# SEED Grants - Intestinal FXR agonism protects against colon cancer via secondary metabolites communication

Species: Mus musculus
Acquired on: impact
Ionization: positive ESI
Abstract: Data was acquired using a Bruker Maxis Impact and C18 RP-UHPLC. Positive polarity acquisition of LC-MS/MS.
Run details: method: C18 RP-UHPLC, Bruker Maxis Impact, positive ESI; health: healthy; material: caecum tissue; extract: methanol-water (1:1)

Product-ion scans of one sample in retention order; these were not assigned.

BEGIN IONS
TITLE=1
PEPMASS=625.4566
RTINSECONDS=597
622.030 100
623.032 48
540.008 14
558.018 7
541.023 5
477.988 5
476.001 4
331.953 4
389.255 3
413.975 3
END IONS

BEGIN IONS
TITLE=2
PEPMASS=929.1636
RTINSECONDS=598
447.292 100
175.132 89
505.335 63
563.380 58
737.504 50
621.408 41
738.510 40
186.125 37
795.551 36
853.597 36
END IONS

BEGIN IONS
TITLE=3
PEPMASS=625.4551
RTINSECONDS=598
622.029 100
623.035 40
540.007 13
541.009 5
477.991 4
413.979 4
447.295 3
505.337 3
621.423 3
455.991 3
END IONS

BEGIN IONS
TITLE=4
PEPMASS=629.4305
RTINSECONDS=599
629.428 100
621.416 46
447.292 34
505.333 27
467.307 26
563.372 26
506.332 25
284.812 24
448.293 22
496.329 21
END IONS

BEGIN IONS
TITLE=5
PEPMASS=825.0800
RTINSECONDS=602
496.330 100
737.503 86
233.175 77
525.349 75
175.135 75
612.414 73
795.546 73
409.268 72
554.370 71
117.091 71
END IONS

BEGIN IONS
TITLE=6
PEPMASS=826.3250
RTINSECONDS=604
826.319 100
525.350 62
583.397 58
496.327 54
554.372 53
467.309 46
612.414 46
447.293 45
670.455 45
641.438 42
END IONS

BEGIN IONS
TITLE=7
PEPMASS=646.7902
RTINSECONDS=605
389.251 100
505.333 94
447.294 62
621.428 59
563.381 56
622.429 50
175.137 39
438.797 38
496.324 37
117.092 36
END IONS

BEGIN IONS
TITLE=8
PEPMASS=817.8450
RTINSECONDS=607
233.174 100
117.092 74
175.133 73
505.338 67
621.417 66
737.502 58
679.460 57
186.123 50
563.379 48
291.217 47
END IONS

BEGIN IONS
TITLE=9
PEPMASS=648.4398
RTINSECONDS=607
648.440 100
447.291 16
409.272 11
505.334 11
389.257 11
563.376 10
621.422 9
117.094 8
496.330 8
467.295 8
END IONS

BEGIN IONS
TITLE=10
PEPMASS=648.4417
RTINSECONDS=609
648.441 100
563.383 21
621.420 19
505.331 17
447.296 17
331.208 15
438.292 14
389.251 14
233.176 11
380.241 10
END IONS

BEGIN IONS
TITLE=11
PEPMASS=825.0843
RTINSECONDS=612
233.175 100
554.372 99
583.392 89
525.351 82
612.416 81
117.092 78
496.330 77
505.334 76
186.123 76
641.437 74
END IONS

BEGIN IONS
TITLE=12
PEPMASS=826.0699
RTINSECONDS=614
826.071 100
554.376 42
447.295 39
467.311 38
175.134 38
670.459 37
496.331 34
612.414 34
583.395 32
233.175 32
END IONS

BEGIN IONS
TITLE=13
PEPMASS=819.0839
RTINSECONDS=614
233.176 100
117.092 91
175.133 89
563.378 54
505.334 54
795.547 47
447.293 46
679.458 44
737.504 43
157.122 40
END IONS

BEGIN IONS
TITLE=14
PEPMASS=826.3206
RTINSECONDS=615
826.318 100
467.309 82
583.392 81
233.175 70
795.547 67
554.872 64
641.437 62
612.411 62
496.330 60
525.351 59
END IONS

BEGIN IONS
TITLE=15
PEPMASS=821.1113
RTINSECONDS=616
175.134 100
233.175 90
795.545 81
621.418 70
389.252 69
612.411 68
117.092 67
679.460 66
447.292 65
563.376 65
END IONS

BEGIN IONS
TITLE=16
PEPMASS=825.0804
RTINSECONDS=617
525.350 100
175.134 83
583.393 81
612.415 81
233.175 78
795.546 74
447.293 74
554.373 73
467.307 72
117.092 72
END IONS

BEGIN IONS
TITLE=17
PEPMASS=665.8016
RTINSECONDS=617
563.375 100
621.422 99
447.291 89
389.251 86
505.331 75
554.370 68
175.131 60
448.298 53
525.343 48
136.058 45
END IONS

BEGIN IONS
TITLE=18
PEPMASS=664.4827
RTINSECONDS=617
621.421 100
505.333 76
136.063 74
389.251 68
563.377 67
447.292 51
117.093 43
622.037 37
467.313 37
429.279 35
END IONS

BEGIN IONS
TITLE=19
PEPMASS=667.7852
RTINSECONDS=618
667.790 100
389.256 26
447.294 19
380.247 18
621.420 18
505.338 17
563.371 13
496.325 12
506.333 11
467.304 11
END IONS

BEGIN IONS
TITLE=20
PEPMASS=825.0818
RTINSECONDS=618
641.435 100
525.350 93
175.133 92
612.410 87
554.370 85
496.329 82
117.091 81
795.546 81
447.292 80
583.393 78
END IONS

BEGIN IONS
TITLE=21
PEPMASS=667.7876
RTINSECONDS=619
667.788 100
447.293 20
563.380 14
621.418 13
467.809 9
505.341 9
525.352 9
665.653 8
622.014 8
389.257 8
END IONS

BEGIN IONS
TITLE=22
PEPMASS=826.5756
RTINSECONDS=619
447.294 100
525.346 97
438.287 96
467.307 93
554.374 87
641.434 85
795.543 84
670.454 82
612.413 81
826.578 80
END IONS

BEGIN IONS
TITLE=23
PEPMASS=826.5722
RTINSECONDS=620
554.371 100
612.416 94
641.432 83
583.390 81
496.329 76
175.133 72
467.306 71
826.577 71
670.451 69
554.873 63
END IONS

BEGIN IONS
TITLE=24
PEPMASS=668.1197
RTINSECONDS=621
668.120 100
563.381 35
389.253 31
505.340 28
665.663 25
665.453 24
284.814 23
665.263 22
447.287 21
409.256 20
END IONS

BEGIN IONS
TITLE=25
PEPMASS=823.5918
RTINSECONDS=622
233.175 100
612.414 79
175.133 78
554.374 75
467.311 73
117.092 72
505.339 72
583.395 71
737.505 66
496.332 65
END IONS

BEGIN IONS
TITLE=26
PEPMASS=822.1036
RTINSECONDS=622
175.134 100
233.174 95
117.091 89
447.295 70
186.124 69
505.337 61
554.371 58
737.501 55
641.436 55
563.378 53
END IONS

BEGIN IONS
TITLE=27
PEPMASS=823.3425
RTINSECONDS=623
175.134 100
233.175 92
641.434 77
505.335 72
496.330 70
447.295 70
679.458 70
612.413 66
467.306 66
583.393 66
END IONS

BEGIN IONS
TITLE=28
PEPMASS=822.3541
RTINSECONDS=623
233.176 100
117.092 79
175.133 75
554.371 72
621.421 71
583.391 71
467.312 71
525.352 69
679.458 67
795.548 66
END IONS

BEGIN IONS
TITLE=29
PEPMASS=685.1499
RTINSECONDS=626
447.293 100
505.336 87
496.318 61
389.248 58
680.469 55
621.422 54
563.376 50
679.468 50
380.753 39
117.091 37
END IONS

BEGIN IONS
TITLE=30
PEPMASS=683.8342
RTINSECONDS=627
447.293 100
389.254 88
621.415 77
505.332 75
679.468 68
313.202 53
554.379 46
563.383 45
233.174 44
380.242 43
END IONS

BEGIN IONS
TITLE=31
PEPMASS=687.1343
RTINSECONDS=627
687.137 100
447.291 29
525.356 21
389.252 20
679.459 17
621.416 12
563.379 12
175.136 11
331.211 11
505.337 11
END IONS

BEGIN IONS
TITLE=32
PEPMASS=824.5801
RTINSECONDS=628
505.336 100
175.133 85
583.393 83
233.176 80
525.352 80
467.308 74
795.546 74
554.372 73
496.330 71
679.464 68
END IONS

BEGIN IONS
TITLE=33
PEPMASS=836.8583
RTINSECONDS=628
117.092 100
233.175 69
175.134 60
737.502 46
563.378 44
505.334 42
447.297 42
583.893 33
215.148 33
496.330 33
END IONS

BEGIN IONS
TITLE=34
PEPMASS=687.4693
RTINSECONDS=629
687.467 100
447.293 31
621.421 20
467.308 18
679.469 14
233.180 14
409.269 13
380.251 13
389.256 13
506.340 12
END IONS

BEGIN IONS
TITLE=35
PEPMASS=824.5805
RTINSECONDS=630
621.419 100
117.092 93
175.133 92
467.309 89
505.334 80
563.378 79
525.350 77
737.501 76
641.436 75
233.175 75
END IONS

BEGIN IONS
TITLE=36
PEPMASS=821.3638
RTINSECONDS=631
175.132 100
117.092 78
505.334 75
233.176 73
525.351 70
795.544 69
447.293 69
563.377 66
621.420 65
737.504 60
END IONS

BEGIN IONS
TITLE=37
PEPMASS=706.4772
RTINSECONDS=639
706.480 100
505.334 47
679.459 44
409.766 36
233.177 34
496.328 28
157.123 28
409.266 25
621.429 24
447.289 23
END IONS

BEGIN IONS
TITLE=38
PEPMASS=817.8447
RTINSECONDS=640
175.132 100
233.175 43
447.292 38
115.077 35
563.371 33
505.332 33
157.122 33
679.453 30
291.218 29
186.126 26
END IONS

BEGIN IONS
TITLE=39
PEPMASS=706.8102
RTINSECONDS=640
706.820 100
607.391 30
563.376 28
663.454 26
505.333 25
447.296 24
679.462 23
389.253 20
409.268 20
448.294 19
END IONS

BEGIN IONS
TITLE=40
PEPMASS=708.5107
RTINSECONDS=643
551.328 100
495.264 84
607.394 76
663.456 48
552.331 39
608.396 34
706.484 23
496.271 22
664.457 21
439.201 19
END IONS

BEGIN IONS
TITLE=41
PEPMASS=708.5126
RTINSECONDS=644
551.328 100
495.267 82
607.390 78
552.335 30
496.270 29
608.393 29
663.452 27
664.461 19
439.207 14
706.481 13
END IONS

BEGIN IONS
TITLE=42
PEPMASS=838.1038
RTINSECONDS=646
117.092 100
175.133 84
233.175 79
186.124 70
505.330 63
447.294 55
795.548 48
525.352 43
679.463 40
612.412 40
END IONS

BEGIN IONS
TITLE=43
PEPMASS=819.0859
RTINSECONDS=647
233.175 100
117.093 91
175.132 85
563.377 68
737.507 56
447.296 55
505.338 51
679.468 48
621.415 48
157.122 45
END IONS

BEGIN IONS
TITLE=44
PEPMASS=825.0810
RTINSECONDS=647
175.134 100
438.288 96
525.348 93
233.174 92
612.417 92
447.291 85
117.091 84
641.437 83
737.504 82
563.377 81
END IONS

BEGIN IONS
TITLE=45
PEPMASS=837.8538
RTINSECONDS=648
117.090 100
175.133 97
621.416 88
563.377 82
233.175 76
505.332 60
389.250 58
525.346 56
737.508 54
409.266 51
END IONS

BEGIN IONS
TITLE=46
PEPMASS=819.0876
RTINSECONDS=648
233.176 100
117.091 98
175.132 85
737.504 66
795.544 59
563.374 56
115.076 55
621.419 55
505.339 49
679.456 48
END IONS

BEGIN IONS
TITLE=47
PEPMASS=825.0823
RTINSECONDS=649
233.175 100
737.504 88
175.134 81
554.372 75
447.293 75
117.092 74
612.417 73
438.286 71
496.332 70
699.479 66
END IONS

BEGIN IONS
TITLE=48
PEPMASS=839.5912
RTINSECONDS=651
233.175 100
175.133 73
641.939 62
467.311 62
795.545 61
621.420 60
117.092 57
679.463 55
737.500 52
563.374 51
END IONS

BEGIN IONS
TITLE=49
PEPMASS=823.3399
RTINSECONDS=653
175.134 100
795.548 73
737.503 72
117.092 69
525.353 68
505.338 68
233.175 67
447.293 66
679.463 60
621.420 60
END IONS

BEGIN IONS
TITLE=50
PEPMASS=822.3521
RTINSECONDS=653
175.133 100
233.175 95
447.295 69
117.092 67
563.379 63
505.332 62
795.541 58
621.421 56
525.348 55
496.329 55
END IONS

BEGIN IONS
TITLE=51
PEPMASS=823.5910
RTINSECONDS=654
175.134 100
233.174 99
447.294 98
795.546 91
186.124 88
525.352 84
737.500 79
679.462 77
505.333 74
621.419 74
END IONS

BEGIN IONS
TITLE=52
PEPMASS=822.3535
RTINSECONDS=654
233.175 100
117.092 83
795.546 76
175.133 74
621.421 67
679.458 66
447.289 61
583.397 60
467.308 58
157.122 58
END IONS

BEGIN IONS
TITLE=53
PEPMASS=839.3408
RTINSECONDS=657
233.175 100
447.295 90
737.502 79
175.132 78
554.375 66
795.542 66
505.337 64
563.380 63
186.126 55
525.348 55
END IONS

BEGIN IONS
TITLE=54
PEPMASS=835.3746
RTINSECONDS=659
175.133 100
233.175 77
117.089 47
505.335 44
621.415 43
447.295 39
612.419 39
157.124 39
795.543 38
583.389 38
END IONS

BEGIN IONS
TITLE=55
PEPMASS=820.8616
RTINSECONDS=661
233.173 100
175.134 72
447.296 69
563.376 57
117.090 52
679.462 52
795.546 51
737.503 46
505.335 43
621.419 42
END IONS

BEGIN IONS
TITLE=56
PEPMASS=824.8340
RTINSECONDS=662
233.175 100
496.328 88
505.338 81
447.294 79
554.373 78
737.503 72
117.092 71
641.432 67
583.393 66
679.462 63
END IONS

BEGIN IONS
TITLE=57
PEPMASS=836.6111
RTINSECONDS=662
175.135 100
505.336 73
117.093 61
737.507 59
447.291 59
233.174 51
679.457 49
115.075 49
563.379 47
496.326 46
END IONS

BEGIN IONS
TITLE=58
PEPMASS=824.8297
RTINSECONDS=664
175.132 100
447.294 91
233.174 78
621.414 74
795.546 72
505.337 71
117.092 69
737.503 67
438.288 66
389.249 62
END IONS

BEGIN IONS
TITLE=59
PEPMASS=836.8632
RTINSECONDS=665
175.133 100
233.174 87
505.334 70
117.093 63
795.555 59
621.414 56
679.462 54
447.295 54
563.380 51
583.389 48
END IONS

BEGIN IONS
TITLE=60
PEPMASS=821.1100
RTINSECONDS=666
175.134 100
233.174 79
117.091 72
505.336 62
447.295 56
621.418 53
679.459 41
563.378 41
737.498 41
795.546 40
END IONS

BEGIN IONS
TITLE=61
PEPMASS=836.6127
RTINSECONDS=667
117.092 100
233.175 81
505.337 66
563.380 65
447.296 62
737.503 61
175.133 61
291.217 60
795.543 60
670.459 52
END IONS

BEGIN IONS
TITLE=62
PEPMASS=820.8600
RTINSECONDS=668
233.175 100
505.334 66
117.092 64
175.133 57
795.543 51
679.464 48
447.295 45
737.504 44
621.418 43
563.374 41
END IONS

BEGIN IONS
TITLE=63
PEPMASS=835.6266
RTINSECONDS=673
233.174 100
175.132 65
563.377 45
117.090 45
447.291 41
795.540 39
621.422 38
679.457 30
505.340 28
737.500 27
END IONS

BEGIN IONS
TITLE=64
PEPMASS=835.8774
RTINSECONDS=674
233.175 100
175.133 98
117.092 63
621.424 61
505.333 55
447.294 54
563.376 49
291.216 47
554.367 46
737.498 43
END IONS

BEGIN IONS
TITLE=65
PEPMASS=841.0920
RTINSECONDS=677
505.335 100
117.091 89
795.536 82
679.464 79
233.175 76
583.394 72
496.333 70
728.494 69
175.135 66
525.352 64
END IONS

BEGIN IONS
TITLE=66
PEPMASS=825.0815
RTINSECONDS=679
117.093 100
795.544 93
447.292 83
505.333 81
563.379 74
612.419 61
438.292 60
175.134 58
525.353 57
737.506 57
END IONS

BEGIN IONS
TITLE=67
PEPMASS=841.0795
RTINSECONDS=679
670.457 100
583.393 84
175.133 76
728.501 75
641.435 74
525.351 73
447.292 69
737.502 67
496.330 66
621.419 65
END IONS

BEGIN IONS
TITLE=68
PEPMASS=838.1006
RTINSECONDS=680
117.092 100
175.132 98
447.293 81
233.176 73
563.377 71
621.415 70
737.499 68
795.540 66
505.336 56
496.328 55
END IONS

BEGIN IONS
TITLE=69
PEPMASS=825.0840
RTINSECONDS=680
175.130 100
233.175 94
447.294 83
389.255 78
496.327 73
679.466 70
795.543 70
583.393 67
699.476 67
612.411 65
END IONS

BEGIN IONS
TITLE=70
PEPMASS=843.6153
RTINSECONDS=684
840.581 100
840.327 65
840.833 51
233.175 41
117.090 36
841.076 27
840.074 25
841.330 18
175.132 18
563.372 15
END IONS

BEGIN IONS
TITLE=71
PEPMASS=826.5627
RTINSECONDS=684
621.414 100
117.091 98
175.133 93
233.175 74
389.253 70
641.432 67
563.378 65
671.465 65
554.875 62
679.463 59
END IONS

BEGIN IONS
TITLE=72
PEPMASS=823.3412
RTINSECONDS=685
175.133 100
505.337 78
233.174 67
563.379 66
117.092 59
389.251 57
795.542 57
737.496 55
525.348 50
679.461 47
END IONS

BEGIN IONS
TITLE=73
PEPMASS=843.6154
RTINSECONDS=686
840.584 100
840.329 68
841.074 46
840.834 43
175.128 24
117.091 21
389.254 16
840.062 15
525.848 15
233.173 15
END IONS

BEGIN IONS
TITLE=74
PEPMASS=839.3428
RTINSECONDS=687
175.133 100
621.417 99
233.176 98
679.459 86
291.217 69
563.378 68
795.547 64
186.124 64
612.411 64
496.327 62
END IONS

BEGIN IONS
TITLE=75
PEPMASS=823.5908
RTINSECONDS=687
175.132 100
447.290 74
117.091 73
233.174 70
467.307 58
612.412 57
563.373 57
505.331 56
389.251 54
737.505 50
END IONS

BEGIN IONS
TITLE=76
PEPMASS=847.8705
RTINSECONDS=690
175.133 100
233.174 54
117.093 53
795.540 32
313.197 31
291.217 30
115.076 30
505.335 29
186.123 28
447.290 26
END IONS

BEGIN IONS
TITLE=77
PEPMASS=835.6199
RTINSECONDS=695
233.173 100
175.133 98
117.092 73
447.294 56
737.500 54
505.333 54
621.420 53
563.375 52
795.547 47
679.461 45
END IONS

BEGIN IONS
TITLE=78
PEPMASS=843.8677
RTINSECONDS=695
840.582 100
840.827 94
175.132 62
841.084 40
233.175 39
840.335 38
117.090 32
291.217 31
840.086 29
115.073 21
END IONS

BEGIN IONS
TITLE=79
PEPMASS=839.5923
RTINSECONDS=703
175.132 100
117.092 90
621.418 73
679.460 73
233.175 65
505.337 60
496.332 57
737.507 56
612.417 54
583.395 54
END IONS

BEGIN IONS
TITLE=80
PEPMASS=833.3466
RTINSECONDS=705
233.174 100
175.132 87
117.091 69
795.543 42
563.377 38
389.252 38
737.505 36
679.460 34
291.217 34
505.335 32
END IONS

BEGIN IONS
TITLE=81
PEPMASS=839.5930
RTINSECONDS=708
175.133 100
117.091 86
233.175 86
505.336 81
563.378 74
679.458 70
467.307 69
389.250 66
795.545 66
621.419 64
END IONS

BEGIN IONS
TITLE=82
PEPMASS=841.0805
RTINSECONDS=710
233.174 100
467.305 90
175.133 82
525.353 72
505.331 71
117.092 70
563.375 69
728.496 66
612.416 66
621.417 62
END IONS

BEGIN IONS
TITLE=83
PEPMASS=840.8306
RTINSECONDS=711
840.828 100
447.296 97
233.174 89
795.548 80
438.288 77
525.350 75
467.310 74
389.251 72
496.327 71
621.419 70
END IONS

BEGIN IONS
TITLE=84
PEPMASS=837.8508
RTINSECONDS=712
233.174 100
175.133 80
117.092 77
795.546 60
505.335 58
621.418 56
447.292 53
563.377 47
737.501 47
612.412 46
END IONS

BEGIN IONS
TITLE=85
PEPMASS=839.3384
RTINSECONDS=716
233.175 100
621.417 79
496.328 71
175.132 71
117.091 70
563.378 70
679.457 69
737.501 67
447.292 67
583.391 65
END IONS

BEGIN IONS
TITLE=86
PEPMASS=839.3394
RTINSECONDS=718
117.091 100
233.175 87
795.542 68
621.413 64
679.460 64
737.503 64
505.334 63
389.252 62
583.392 60
447.292 58
END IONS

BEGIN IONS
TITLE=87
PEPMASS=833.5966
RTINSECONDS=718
175.133 100
117.092 98
233.175 85
186.126 52
563.377 48
505.336 46
447.292 42
679.461 42
621.418 39
737.495 37
END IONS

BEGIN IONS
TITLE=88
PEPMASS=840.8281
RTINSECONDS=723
840.828 100
525.352 50
641.434 48
612.411 47
438.287 45
670.456 43
496.328 41
409.268 40
554.372 39
699.475 37
END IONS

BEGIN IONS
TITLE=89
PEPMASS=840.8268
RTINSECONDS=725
840.829 100
641.430 34
670.456 32
496.329 32
438.287 28
612.416 27
525.349 26
467.306 26
409.265 24
583.391 23
END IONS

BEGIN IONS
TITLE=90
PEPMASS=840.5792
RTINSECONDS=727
840.579 100
226.950 8
583.391 6
525.347 5
438.290 5
612.415 5
699.478 5
467.309 5
641.941 4
757.514 4
END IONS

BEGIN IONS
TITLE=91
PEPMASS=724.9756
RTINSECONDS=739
701.959 100
703.961 45
683.952 19
711.954 16
702.972 16
681.952 10
685.947 9
582.017 8
713.966 6
602.023 6
END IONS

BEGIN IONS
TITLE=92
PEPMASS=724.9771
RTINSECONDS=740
701.962 100
703.959 41
683.955 23
702.961 18
711.957 17
681.958 12
713.953 9
602.021 8
582.015 7
685.947 6
END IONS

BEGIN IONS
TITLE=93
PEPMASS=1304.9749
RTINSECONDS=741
701.963 100
703.960 41
702.965 17
683.950 17
1304.972 17
711.957 8
685.953 6
704.961 5
713.960 4
END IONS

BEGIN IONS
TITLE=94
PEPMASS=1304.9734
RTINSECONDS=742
701.962 100
703.961 39
1304.968 17
683.949 16
702.966 13
711.952 9
685.947 7
704.959 5
713.957 3
681.956 3
END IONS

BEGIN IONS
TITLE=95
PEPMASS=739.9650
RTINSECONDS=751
695.973 100
677.965 93
721.952 74
739.961 66
602.031 50
598.011 31
540.008 27
722.963 18
696.982 18
678.965 17
END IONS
